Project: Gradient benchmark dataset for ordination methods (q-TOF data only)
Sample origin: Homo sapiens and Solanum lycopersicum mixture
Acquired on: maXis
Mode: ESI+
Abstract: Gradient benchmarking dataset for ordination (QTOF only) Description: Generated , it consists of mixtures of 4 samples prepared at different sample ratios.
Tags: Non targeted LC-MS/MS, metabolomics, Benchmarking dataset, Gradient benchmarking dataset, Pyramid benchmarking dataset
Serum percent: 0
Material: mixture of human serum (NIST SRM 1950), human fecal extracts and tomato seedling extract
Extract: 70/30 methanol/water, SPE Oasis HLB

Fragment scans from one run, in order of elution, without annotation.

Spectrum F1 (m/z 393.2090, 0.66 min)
ms2:
  393.2097: 100
  353.1734: 5
  335.1623: 7
  309.1415: 8
  307.1407: 5
  206.0716: 4
  190.9611: 5
  157.9998: 6
  149.0216: 14
  97.0306: 5

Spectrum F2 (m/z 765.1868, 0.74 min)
ms2:
  765.1853: 99
  721.9476: 5
  695.9706: 5
  677.9620: 9
  465.1477: 5
  464.1461: 19
  463.1417: 100
  331.0970: 6
  317.0818: 6
  303.0429: 6

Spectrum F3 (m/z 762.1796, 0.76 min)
ms2:
  631.0951: 6
  464.1505: 9
  463.1414: 100
  395.0325: 6
  365.0786: 9
  325.0387: 8
  317.0876: 10
  303.0445: 11
  219.0192: 8
  203.0184: 5

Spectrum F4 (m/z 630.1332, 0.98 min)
ms2:
  503.0482: 22
  419.0247: 14
  395.0293: 40
  377.0177: 25
  331.0993: 74
  304.0536: 14
  303.0518: 100
  237.0291: 14
  219.0189: 22
  201.0058: 18

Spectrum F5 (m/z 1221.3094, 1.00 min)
ms2:
  466.1087: 2
  465.1015: 11
  305.0546: 2
  304.0537: 15
  303.0504: 100

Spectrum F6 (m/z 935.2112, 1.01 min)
ms2:
  650.1079: 10
  649.1046: 39
  631.0944: 16
  630.6301: 6
  630.1409: 15
  419.0319: 8
  365.0714: 9
  347.0649: 9
  304.0524: 12
  303.0503: 100

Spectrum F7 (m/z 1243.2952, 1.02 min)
ms2:
  649.1026: 3
  635.1495: 4
  634.1473: 28
  633.1425: 100
  630.1378: 2
  629.0496: 5
  331.0953: 3
  304.0553: 3
  303.0508: 13

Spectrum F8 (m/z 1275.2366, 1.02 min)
ms2:
  666.0818: 14
  665.0759: 42
  660.0057: 14
  659.0037: 23
  658.0038: 68
  633.1379: 13
  521.0273: 11
  520.0259: 34
  519.0221: 100
  503.0266: 13

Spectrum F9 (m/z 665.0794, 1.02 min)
ms2:
  623.0249: 13
  622.0289: 100
  621.9725: 10
  558.0270: 9
  519.0232: 14
  518.0128: 8
  428.9976: 10
  415.9873: 8
  392.9874: 26
  388.9623: 27

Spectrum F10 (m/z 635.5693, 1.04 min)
ms2:
  633.1437: 100
  622.0278: 39
  395.0285: 17
  377.0142: 11
  332.1077: 11
  331.0998: 50
  325.0348: 14
  324.0241: 14
  304.0538: 8
  303.0494: 49

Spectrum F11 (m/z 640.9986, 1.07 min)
ms2:
  638.0011: 6
  621.9969: 8
  603.0480: 15
  603.0182: 16
  602.0195: 100
  582.0202: 13
  540.0020: 9
  517.9984: 13
  455.9919: 6
  99.9948: 7

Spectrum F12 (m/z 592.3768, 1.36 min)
ms2:
  577.3929: 7
  576.3857: 21
  575.3789: 40
  574.3740: 100
  288.0580: 5
  287.0546: 69
  255.2115: 9
  253.1949: 6
  171.1169: 5
  112.0748: 21

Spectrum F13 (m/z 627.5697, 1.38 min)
ms2:
  625.0341: 48
  624.0325: 100
  622.0220: 43
  561.0152: 10
  542.0132: 17
  479.9966: 11
  397.0265: 10
  379.0278: 21
  361.0209: 19
  287.0519: 17

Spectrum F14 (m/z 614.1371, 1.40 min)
ms2:
  379.0300: 24
  361.0389: 14
  335.1684: 14
  331.0999: 69
  309.0368: 27
  308.0298: 22
  303.0506: 38
  288.0591: 13
  287.0569: 100
  219.0185: 14

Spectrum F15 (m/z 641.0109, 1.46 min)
ms2:
  622.0309: 8
  619.9536: 8
  603.0209: 13
  602.9879: 7
  602.0236: 100
  582.0266: 11
  562.0048: 12
  542.0132: 6
  539.9965: 10
  518.0009: 7

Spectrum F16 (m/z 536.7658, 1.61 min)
ms2:
  529.2703: 6
  528.7686: 22
  528.2651: 61
  527.7653: 100
  526.7525: 6
  415.3403: 15
  414.3362: 38
  145.0488: 8
  112.0736: 34
  97.0260: 7

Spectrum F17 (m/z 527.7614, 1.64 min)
ms2:
  527.7622: 10
  415.3380: 28
  414.3381: 100
  273.2198: 6
  163.0588: 11
  145.0503: 16
  127.0437: 9
  124.1124: 7
  112.0745: 21
  85.0270: 8

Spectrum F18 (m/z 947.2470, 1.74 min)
ms2:
  639.1405: 19
  622.1221: 10
  621.1235: 21
  603.1088: 26
  507.0912: 36
  479.0991: 14
  321.0987: 12
  304.0566: 15
  303.0481: 100
  207.0663: 50

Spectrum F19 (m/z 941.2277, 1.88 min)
ms2:
  941.2363: 100
  641.1997: 6
  640.1880: 13
  639.1902: 56
  493.1336: 4
  339.2167: 4
  331.1011: 4
  324.0275: 3
  303.0509: 7
  177.0543: 5

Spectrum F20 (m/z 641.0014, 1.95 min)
ms2:
  637.9666: 4
  622.0311: 5
  604.0223: 5
  603.0281: 13
  602.0219: 100
  582.0148: 12
  540.0046: 6
  519.9863: 6
  518.0094: 7
  455.9926: 7

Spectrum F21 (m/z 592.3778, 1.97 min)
ms2:
  592.3846: 17
  577.3950: 15
  576.3912: 46
  574.3729: 12
  435.2711: 33
  273.2217: 16
  255.2107: 100
  162.1298: 14
  161.1347: 20
  140.1076: 17

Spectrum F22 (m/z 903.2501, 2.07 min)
ms2:
  901.4979: 17
  900.4924: 16
  291.0877: 12
  288.0574: 12
  287.0553: 100
  273.0756: 4
  178.0567: 7
  177.0548: 36
  167.0352: 6
  145.0281: 6

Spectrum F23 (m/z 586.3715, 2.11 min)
ms2:
  586.3743: 89
  569.3636: 39
  568.3610: 100
  558.0193: 71
  475.9953: 15
  455.9864: 11
  253.1905: 16
  157.0995: 15
  136.1104: 54
  134.0965: 26

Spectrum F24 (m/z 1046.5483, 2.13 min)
ms2:
  1046.5487: 66
  1044.5381: 100
  1030.5084: 11
  604.0739: 8
  435.2761: 7
  273.2210: 8
  255.2146: 13
  163.0581: 11
  140.1060: 28
  136.1104: 8

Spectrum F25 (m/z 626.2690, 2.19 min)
ms2:
  624.0339: 36
  623.0316: 100
  622.0333: 6
  559.0164: 6
  542.0121: 5
  541.0082: 13
  540.0042: 5
  478.9908: 6
  477.9880: 3
  394.9731: 4

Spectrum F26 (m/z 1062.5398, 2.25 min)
ms2:
  1062.5475: 100
  1028.5050: 6
  576.3884: 9
  415.3413: 13
  414.3381: 32
  396.3191: 8
  325.1141: 9
  253.1936: 6
  163.0599: 12
  145.0485: 12

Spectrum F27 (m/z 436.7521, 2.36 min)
ms2:
  418.3597: 4
  417.3551: 28
  416.3517: 100
  398.3423: 7
  273.2216: 9
  255.2107: 12
  161.1315: 10
  147.1164: 3
  145.0475: 3
  97.0276: 4

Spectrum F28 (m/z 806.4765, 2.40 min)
ms2:
  622.0311: 4
  580.4156: 8
  579.4095: 40
  578.4042: 100
  435.2838: 5
  416.3530: 12
  398.3480: 4
  273.2226: 7
  255.2071: 6
  127.0408: 4

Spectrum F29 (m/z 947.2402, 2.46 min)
ms2:
  640.1425: 42
  639.1343: 100
  621.1270: 23
  485.0703: 20
  479.0968: 12
  353.0276: 10
  303.0886: 12
  302.0364: 12
  301.0337: 45
  207.0642: 38

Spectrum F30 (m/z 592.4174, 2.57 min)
ms2:
  592.4208: 100
  576.4070: 3
  575.4125: 5
  574.4100: 13
  273.2213: 2
  256.2148: 2
  255.2101: 10
  161.1325: 4
  147.1148: 2
  140.1410: 4

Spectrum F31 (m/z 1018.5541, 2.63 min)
ms2:
  1018.5605: 100
  578.3988: 6
  416.3438: 15
  325.1106: 5
  273.2260: 5
  203.0758: 9
  177.0582: 6
  147.0446: 5
  129.0542: 7
  126.1278: 5

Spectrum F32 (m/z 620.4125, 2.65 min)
ms2:
  558.0165: 34
  541.0061: 9
  540.0063: 100
  477.9900: 37
  475.9943: 19
  455.9880: 18
  415.9733: 12
  413.9763: 12
  393.9695: 21
  331.9534: 10

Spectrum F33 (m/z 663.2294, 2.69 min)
ms2:
  663.2264: 100
  622.0317: 10
  602.0181: 19
  525.1596: 5
  463.0997: 7
  337.2057: 6
  288.0605: 5
  178.0581: 5
  177.0540: 7
  121.1013: 5

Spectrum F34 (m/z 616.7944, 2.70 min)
ms2:
  616.7994: 30
  578.3991: 11
  558.0135: 11
  540.0052: 25
  416.3529: 39
  255.2114: 25
  178.0606: 11
  177.0538: 100
  163.0582: 11
  161.1337: 18

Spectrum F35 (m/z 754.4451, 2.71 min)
ms2:
  754.4503: 100
  737.4417: 5
  736.4404: 8
  622.0337: 7
  339.1065: 10
  256.2202: 5
  255.2085: 13
  178.0541: 7
  177.0534: 43
  147.0421: 6

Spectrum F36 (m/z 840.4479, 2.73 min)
ms2:
  840.4528: 100
  659.9487: 4
  622.0297: 6
  387.1515: 4
  357.1285: 4
  305.1218: 5
  221.0775: 4
  179.0644: 5
  149.0955: 4
  146.0652: 5

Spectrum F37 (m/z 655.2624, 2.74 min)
ms2:
  490.1839: 26
  488.1655: 21
  460.1759: 27
  353.1055: 22
  351.0826: 22
  323.0916: 100
  321.0745: 36
  231.0673: 39
  201.0546: 89
  121.0645: 24

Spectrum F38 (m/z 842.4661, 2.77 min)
ms2:
  842.4662: 100
  840.4471: 6
  839.4140: 2
  610.2450: 3
  579.3926: 2
  548.1865: 2
  529.1930: 2
  369.1280: 2
  183.0633: 2
  177.0529: 4

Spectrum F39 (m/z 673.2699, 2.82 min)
ms2:
  351.0860: 20
  326.1069: 9
  325.1097: 32
  307.0980: 13
  293.0838: 11
  178.0547: 17
  177.0542: 100
  175.0380: 13
  149.0591: 9
  145.0276: 11

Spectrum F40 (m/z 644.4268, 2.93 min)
ms2:
  644.4249: 100
  626.4073: 19
  352.0837: 18
  351.0858: 32
  309.0746: 18
  308.0654: 43
  254.1452: 18
  175.0399: 26
  156.0749: 29
  121.0651: 20

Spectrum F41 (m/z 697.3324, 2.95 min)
ms2:
  697.3420: 100
  622.0217: 6
  576.3853: 25
  470.2078: 6
  469.2033: 24
  435.2690: 6
  267.0548: 6
  255.2074: 6
  164.0854: 5
  163.1097: 6

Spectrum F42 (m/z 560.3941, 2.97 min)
ms2:
  560.3933: 100
  542.3693: 16
  256.2141: 9
  255.2097: 49
  195.0932: 9
  161.1336: 14
  159.1144: 10
  147.1178: 13
  124.1151: 8
  121.1016: 9

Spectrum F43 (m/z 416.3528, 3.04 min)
ms2:
  416.3531: 100
  399.3472: 5
  398.3364: 17
  273.2197: 27
  255.2112: 22
  215.1776: 6
  162.1344: 10
  161.1328: 37
  133.0992: 9
  107.0870: 8

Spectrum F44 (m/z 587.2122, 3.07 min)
ms2:
  587.2156: 100
  585.2621: 4
  559.0125: 8
  558.0170: 37
  475.9969: 4
  455.9783: 5
  413.9819: 4
  393.9638: 6
  206.9697: 4
  137.0587: 4

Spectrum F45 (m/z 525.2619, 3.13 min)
ms2:
  525.2652: 100
  523.2499: 45
  331.1026: 13
  287.1574: 6
  259.0793: 5
  255.2126: 6
  203.0525: 10
  181.0836: 6
  175.1469: 6
  119.0474: 8

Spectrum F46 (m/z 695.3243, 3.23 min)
ms2:
  695.3256: 100
  578.4188: 9
  487.1477: 8
  469.2054: 27
  468.1911: 12
  467.1891: 17
  417.3588: 7
  283.0612: 7
  196.1068: 7
  127.0374: 9

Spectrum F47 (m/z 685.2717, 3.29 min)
ms2:
  416.3465: 9
  352.0897: 13
  351.0873: 38
  326.1075: 19
  325.1068: 100
  307.0953: 23
  293.0811: 15
  201.0534: 9
  194.0842: 19
  137.0593: 8

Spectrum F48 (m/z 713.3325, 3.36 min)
ms2:
  713.3391: 100
  711.3806: 7
  622.0227: 13
  553.2833: 8
  551.2963: 9
  551.2634: 10
  414.3316: 9
  245.2258: 6
  159.1164: 9
  99.0789: 7

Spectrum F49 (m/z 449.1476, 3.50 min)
ms2:
  393.0849: 35
  338.0308: 15
  337.0211: 100
  260.9919: 9
  175.0159: 8
  163.0127: 9
  161.1328: 9
  151.0203: 7
  141.0753: 7
  133.0626: 8

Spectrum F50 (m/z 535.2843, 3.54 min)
ms2:
  385.1840: 4
  307.1379: 5
  279.1102: 5
  268.1241: 4
  251.1269: 23
  201.0486: 9
  185.0761: 8
  184.0734: 100
  163.0723: 6
  124.9985: 6

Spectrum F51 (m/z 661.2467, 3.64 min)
ms2:
  661.2495: 25
  622.2379: 5
  621.2409: 18
  620.2456: 49
  619.2402: 100
  587.2167: 10
  561.2226: 4
  560.2168: 12
  559.2168: 24
  556.1948: 3

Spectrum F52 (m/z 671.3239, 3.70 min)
ms2:
  671.3234: 100
  511.2792: 1
  510.2755: 3
  509.2709: 11
  509.2075: 1
  421.1282: 1
  365.1061: 3
  347.0976: 1
  344.1574: 2
  263.1174: 1

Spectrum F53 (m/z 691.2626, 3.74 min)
ms2:
  691.2616: 100
  677.2383: 8
  676.2433: 6
  660.2379: 6
  602.0180: 10
  539.9949: 5
  530.1575: 7
  529.1466: 24
  472.1060: 5
  471.1046: 17

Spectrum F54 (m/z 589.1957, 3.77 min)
ms2:
  589.1971: 100
  558.0145: 13
  363.1849: 17
  308.1585: 12
  307.1603: 29
  300.9905: 48
  289.1481: 29
  282.9780: 33
  264.9714: 19
  201.0087: 12

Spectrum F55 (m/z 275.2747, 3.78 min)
ms2:
  275.2769: 45
  257.2594: 9
  256.2640: 100
  230.2474: 14
  201.0907: 10
  156.0356: 10
  106.0868: 40
  102.0904: 30

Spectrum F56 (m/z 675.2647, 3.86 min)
ms2:
  675.2681: 27
  636.2661: 7
  635.2546: 26
  634.2584: 54
  633.2550: 100
  602.2263: 6
  601.2381: 8
  575.2339: 6
  574.2382: 12
  573.2326: 17

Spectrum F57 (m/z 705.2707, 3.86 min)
ms2:
  705.2734: 100
  675.2499: 9
  674.2529: 15
  633.2419: 9
  622.0301: 9
  613.2349: 11
  602.2298: 9
  600.2200: 10
  409.1579: 25
  231.1455: 7

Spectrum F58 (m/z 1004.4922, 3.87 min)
ms2:
  517.3516: 15
  499.3438: 11
  309.0920: 11
  308.0912: 100
  307.2235: 42
  267.1625: 36
  233.1891: 10
  233.0592: 14
  179.0474: 49
  162.0186: 8

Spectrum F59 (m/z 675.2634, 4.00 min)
ms2:
  675.2651: 100
  659.2573: 5
  658.2567: 10
  657.2566: 18
  646.2502: 8
  645.2490: 18
  644.2464: 32
  643.2404: 17
  557.2056: 3
  497.1812: 4

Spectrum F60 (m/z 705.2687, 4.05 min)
ms2:
  705.2789: 100
  687.2667: 16
  675.2590: 13
  674.2523: 21
  673.2520: 15
  629.2463: 7
  616.2325: 8
  615.2401: 10
  614.2309: 7
  513.1698: 13

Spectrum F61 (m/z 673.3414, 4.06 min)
ms2:
  673.3439: 100
  658.2643: 12
  657.2527: 28
  646.2514: 6
  645.2415: 19
  644.2461: 45
  643.2383: 29
  556.2001: 6
  511.2859: 11
  498.1837: 8

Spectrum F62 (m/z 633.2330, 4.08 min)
ms2:
  633.2346: 25
  489.1882: 11
  472.1792: 17
  471.1840: 100
  453.1690: 41
  335.1887: 27
  317.1782: 28
  316.9971: 24
  298.9819: 18
  190.9603: 16

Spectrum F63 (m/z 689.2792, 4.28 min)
ms2:
  689.2817: 100
  673.2742: 3
  672.2728: 7
  671.2731: 15
  660.2686: 6
  659.2642: 15
  658.2617: 22
  657.2559: 15
  630.2352: 3
  557.2053: 4

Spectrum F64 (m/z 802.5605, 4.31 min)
ms2:
  317.2914: 19
  316.2844: 100
  307.1539: 4
  299.2649: 3
  298.2714: 10
  293.0615: 4
  285.1042: 3
  280.2620: 13
  262.2505: 3
  261.1071: 4

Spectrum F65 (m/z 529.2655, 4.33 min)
ms2:
  286.2464: 18
  285.2433: 100
  247.2294: 5
  229.2160: 7
  212.2071: 8
  211.2061: 36
  191.0022: 9
  123.0370: 5
  109.1012: 10
  95.0821: 7

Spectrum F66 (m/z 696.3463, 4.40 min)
ms2:
  537.3042: 62
  359.1663: 12
  358.6666: 41
  358.1651: 100
  353.2692: 10
  335.2568: 13
  293.0526: 9
  277.1389: 24
  261.2215: 40
  243.2117: 12

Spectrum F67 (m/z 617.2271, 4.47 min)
ms2:
  617.2310: 100
  557.2114: 6
  540.0085: 8
  391.2154: 9
  375.0275: 10
  335.1897: 26
  317.1770: 18
  300.9911: 45
  282.9786: 26
  264.9673: 11

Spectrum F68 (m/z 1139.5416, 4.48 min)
ms2:
  563.2755: 5
  562.2765: 26
  561.2735: 100
  336.2590: 5
  335.2570: 11
  317.2535: 3
  261.2208: 15
  209.0124: 3
  191.0028: 5
  149.1330: 3

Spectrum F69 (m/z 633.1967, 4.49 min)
ms2:
  407.1850: 20
  374.9872: 19
  372.9909: 32
  354.9775: 16
  335.2597: 37
  334.1595: 18
  333.1510: 100
  312.9642: 12
  298.9542: 16
  198.9678: 20

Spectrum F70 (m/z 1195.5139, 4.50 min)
ms2:
  623.2315: 3
  622.0364: 6
  620.2936: 7
  619.2786: 10
  618.2300: 19
  617.2309: 100
  601.2562: 11
  375.2473: 5
  337.2764: 11
  283.0161: 6

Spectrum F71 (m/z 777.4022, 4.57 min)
ms2:
  777.4056: 100
  469.1996: 16
  467.1811: 5
  407.1889: 7
  333.1599: 13
  321.0504: 6
  311.0681: 6
  297.0512: 6
  217.0787: 5
  177.0074: 5

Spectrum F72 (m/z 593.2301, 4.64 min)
ms2:
  593.2296: 100
  533.2087: 10
  375.0236: 11
  367.2155: 9
  329.2023: 11
  311.1892: 30
  300.9914: 42
  282.9824: 24
  264.9709: 15
  161.0109: 8

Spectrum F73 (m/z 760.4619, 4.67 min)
ms2:
  760.4604: 100
  700.3572: 3
  622.0425: 3
  598.3994: 3
  593.2524: 3
  435.1096: 3
  309.1472: 3
  292.1919: 16
  193.1228: 3
  184.0720: 3

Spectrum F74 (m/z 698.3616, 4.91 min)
ms2:
  622.0352: 29
  539.3224: 100
  421.1349: 20
  359.1608: 23
  347.0826: 18
  337.2728: 22
  267.1495: 16
  263.2390: 42
  245.2253: 24
  147.1122: 21

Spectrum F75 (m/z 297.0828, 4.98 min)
ms2:
  285.0252: 16
  284.0316: 23
  283.0281: 100
  281.0490: 30
  268.9970: 12
  267.0019: 74
  265.0185: 19
  248.9888: 15
  227.0218: 22
  225.0402: 53

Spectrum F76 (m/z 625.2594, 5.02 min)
ms2:
  625.2635: 3
  623.0314: 35
  622.0287: 100
  558.0177: 5
  541.0080: 4
  540.0061: 17
  477.9904: 6
  475.9936: 3
  455.9861: 3
  393.9717: 5

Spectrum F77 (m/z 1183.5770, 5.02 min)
ms2:
  626.2585: 6
  604.2874: 24
  603.2815: 89
  585.2727: 6
  505.3137: 5
  379.2704: 6
  378.2706: 26
  377.2656: 100
  337.2675: 6
  184.0694: 5

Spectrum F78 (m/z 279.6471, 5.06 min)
ms2:
  240.1033: 15
  216.9775: 50
  198.9675: 15
  190.9617: 37
  184.0720: 100
  162.9458: 13
  136.9301: 17
  124.9994: 30
  110.9767: 14
  104.1068: 21

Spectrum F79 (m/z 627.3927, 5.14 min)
ms2:
  625.0376: 18
  624.0340: 73
  542.0071: 10
  478.0005: 6
  352.1830: 13
  351.1844: 42
  334.1760: 24
  333.1728: 100
  316.1699: 5
  315.1634: 21

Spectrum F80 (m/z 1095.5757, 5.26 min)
ms2:
  541.2919: 8
  540.2916: 27
  539.2878: 100
  313.2726: 11
  257.2480: 3
  240.2389: 6
  239.2367: 27
  209.0118: 3
  191.0009: 5
  127.0379: 3

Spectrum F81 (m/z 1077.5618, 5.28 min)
ms2:
  541.2922: 9
  540.2877: 28
  539.2881: 100
  520.3387: 13
  314.2808: 4
  313.2714: 32
  240.2380: 6
  239.2388: 22
  190.9985: 7
  184.0719: 10

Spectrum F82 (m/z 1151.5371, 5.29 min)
ms2:
  926.5161: 2
  925.5159: 3
  614.2597: 6
  613.2557: 24
  597.2476: 10
  596.2479: 25
  595.2460: 100
  577.2335: 2
  375.0252: 3

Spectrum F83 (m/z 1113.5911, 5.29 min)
ms2:
  540.2939: 3
  539.2886: 11
  332.2883: 8
  331.2839: 42
  315.2780: 4
  314.2765: 13
  313.2737: 100
  257.2481: 6
  240.2400: 7
  239.2368: 51

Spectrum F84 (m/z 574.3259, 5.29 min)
ms2:
  572.0349: 31
  353.2641: 9
  315.2826: 8
  314.2764: 24
  313.2717: 100
  257.2460: 21
  240.2366: 11
  239.2342: 70
  190.9998: 9
  123.1165: 9

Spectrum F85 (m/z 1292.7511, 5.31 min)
ms2:
  1292.7539: 100
  836.6018: 13
  423.2733: 11
  415.3349: 10
  414.3357: 37
  397.3287: 14
  396.3298: 26
  387.2589: 10
  379.3140: 8
  253.1975: 19

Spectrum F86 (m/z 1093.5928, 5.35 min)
ms2:
  541.2934: 4
  540.2916: 18
  539.2882: 100
  538.3053: 26
  537.3029: 89
  313.2724: 13
  240.2388: 3
  239.2363: 29
  209.0089: 3
  191.0000: 6

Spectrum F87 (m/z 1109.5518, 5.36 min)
ms2:
  622.0251: 6
  614.2608: 6
  613.2491: 19
  597.2512: 14
  596.2473: 27
  595.2441: 100
  539.2999: 6
  331.2806: 6
  313.2757: 19
  239.2383: 12

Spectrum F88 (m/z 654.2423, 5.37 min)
ms2:
  385.9955: 12
  374.9867: 40
  372.9909: 51
  371.9821: 11
  356.9763: 15
  314.9684: 13
  314.2822: 15
  313.2728: 100
  298.9558: 11
  280.9385: 15

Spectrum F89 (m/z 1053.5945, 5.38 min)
ms2:
  541.3007: 3
  540.2963: 7
  539.2909: 27
  538.3076: 31
  537.3047: 100
  537.1981: 2
  497.3163: 3
  313.2739: 6
  239.2367: 10

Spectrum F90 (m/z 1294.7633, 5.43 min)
ms2:
  1294.7683: 100
  839.6169: 3
  838.6197: 6
  423.2732: 4
  417.3544: 5
  416.3521: 17
  398.3426: 7
  273.2217: 3
  261.2215: 3
  255.2100: 8

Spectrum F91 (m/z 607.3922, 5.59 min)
ms2:
  349.1722: 12
  337.1675: 6
  335.1745: 6
  325.1929: 7
  316.1960: 27
  315.1929: 100
  280.9357: 6
  222.0322: 5

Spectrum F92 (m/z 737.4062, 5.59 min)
ms2:
  737.4072: 100
  735.4462: 8
  735.3912: 15
  719.4269: 6
  519.2889: 7
  491.2589: 6
  459.1904: 16
  443.2125: 8
  441.1778: 6
  377.1915: 7

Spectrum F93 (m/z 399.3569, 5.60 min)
ms2:
  393.9733: 12
  339.2135: 11
  311.9518: 9
  297.2948: 20
  296.2927: 100
  247.9333: 11
  204.9717: 8
  135.9703: 9
  133.9700: 24
  115.9608: 22

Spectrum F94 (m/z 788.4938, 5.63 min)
ms2:
  788.4959: 100
  358.8836: 4
  292.1812: 11
  184.0770: 10
  135.0810: 6

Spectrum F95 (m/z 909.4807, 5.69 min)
ms2:
  909.4836: 100
  682.3593: 4
  681.3507: 7
  631.2573: 3
  545.3824: 3
  519.2919: 2
  395.1904: 2
  337.2663: 2
  336.2591: 1
  97.1022: 1

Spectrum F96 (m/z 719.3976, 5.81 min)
ms2:
  719.3974: 100
  557.3400: 1
  492.2661: 6
  491.2610: 21
  470.2043: 2
  469.2022: 9
  308.2308: 1
  307.2270: 2
  285.1046: 2
  251.1250: 2

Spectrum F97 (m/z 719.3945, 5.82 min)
ms2:
  719.3961: 100
  492.2632: 5
  491.2610: 23
  470.2053: 2
  469.2040: 10
  307.2233: 3
  285.1038: 2
  251.1236: 3
  243.0855: 1
  211.1305: 1

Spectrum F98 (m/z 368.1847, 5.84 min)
ms2:
  303.1161: 6
  289.1566: 4
  286.1056: 15
  285.1011: 100
  268.0941: 9
  267.0902: 24
  255.0934: 4
  249.0802: 13
  175.0304: 4
  93.0698: 5

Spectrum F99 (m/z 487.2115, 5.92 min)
ms2:
  473.1991: 26
  337.2042: 64
  319.1949: 28
  242.9920: 35
  206.9740: 13
  204.9786: 100
  190.9625: 12
  186.9684: 27
  168.9558: 17
  150.9444: 20

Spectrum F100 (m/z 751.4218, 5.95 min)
ms2:
  751.4218: 100
  501.2278: 7
  492.2617: 4
  491.2571: 14
  473.1970: 4
  283.1548: 6
  247.1650: 3
  208.9735: 3
  196.0986: 3
  135.1211: 3
